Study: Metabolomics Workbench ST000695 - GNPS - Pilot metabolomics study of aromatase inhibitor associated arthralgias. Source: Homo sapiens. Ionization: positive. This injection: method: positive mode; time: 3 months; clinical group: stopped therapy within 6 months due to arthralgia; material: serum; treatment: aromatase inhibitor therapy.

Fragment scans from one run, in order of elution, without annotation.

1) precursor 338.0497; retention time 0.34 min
>20%: 177.033 179.030. 5-20%: 71.034 88.060 232.028 285.029. <5%: 73.032 90.056 105.084 196.057 230.033 283.030.

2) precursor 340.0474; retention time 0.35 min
>20%: 177.044 179.040 181.037. 5-20%: 71.038 73.036 88.065 90.061 287.043. <5%: 105.092 196.066 232.043 234.043 285.047.

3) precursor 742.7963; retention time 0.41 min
>20%: 136.939 218.945 292.878 300.947 316.922 382.943 398.920 464.953 480.922 562.930 578.905 644.931. 5-20%: 112.897 202.969 234.918 284.807 284.973 414.906 464.785 472.857 488.825 496.903 546.782 546.949 546.967 578.734 660.909 742.802.

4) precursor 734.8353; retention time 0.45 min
>20%: 276.900 292.873 300.949 456.883 472.859 554.862 636.849 734.829. 5-20%: 112.899 136.941 218.941 234.916 316.907 358.913 374.874 398.936 472.872 480.939 538.837 538.881 570.830 570.851 652.833 732.077. <5%: 316.922 332.900 398.917 472.838.

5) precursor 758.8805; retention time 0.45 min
>20%: 218.940 300.946 316.922 398.930 480.926 496.900 562.925 578.898 594.873 660.910 758.879. 5-20%: 136.940 234.910 234.919 332.890 382.947 414.890 660.750. <5%: 202.969 292.881 382.971 464.794 464.947 512.883 562.808 676.899.

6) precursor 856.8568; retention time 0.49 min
>20%: 316.923 578.912 796.613 856.849. 5-20%: 807.467.

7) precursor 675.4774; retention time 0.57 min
>20%: 437.194 453.167 675.478. 5-20%: 425.140 457.170 666.974. <5%: 289.126 299.146 409.168 416.219 455.161 455.175 455.196.

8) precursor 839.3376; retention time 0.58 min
>20%: 425.137 453.168. 5-20%: 839.336.

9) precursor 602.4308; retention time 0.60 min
>20%: 602.439. 5-20%: 585.420. <5%: 59.053 89.061 101.098 103.073 115.114 131.107 133.082 133.091 145.121 159.136 161.119 188.167 189.147 203.167 205.135 291.215 337.230 415.199 438.181 438.204 593.920 600.474.

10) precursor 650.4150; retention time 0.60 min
>20%: 219.174 415.210 432.240. 5-20%: 119.085 387.188 437.194 453.164 454.157 455.164 456.167. <5%: 135.082 281.136 454.174.

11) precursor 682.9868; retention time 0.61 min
>20%: 437.191 453.169 682.983. 5-20%: 415.205 432.233 438.205 455.164 641.220. <5%: 89.061 133.086 415.226 425.138 586.421 623.202.

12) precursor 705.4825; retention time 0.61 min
>20%: 453.165. 5-20%: 416.200 433.256 437.191 455.162 645.207 688.491. <5%: 89.061 133.085 145.121 147.096 175.131 189.144 337.237 415.212 438.196 439.205 451.713 454.167.
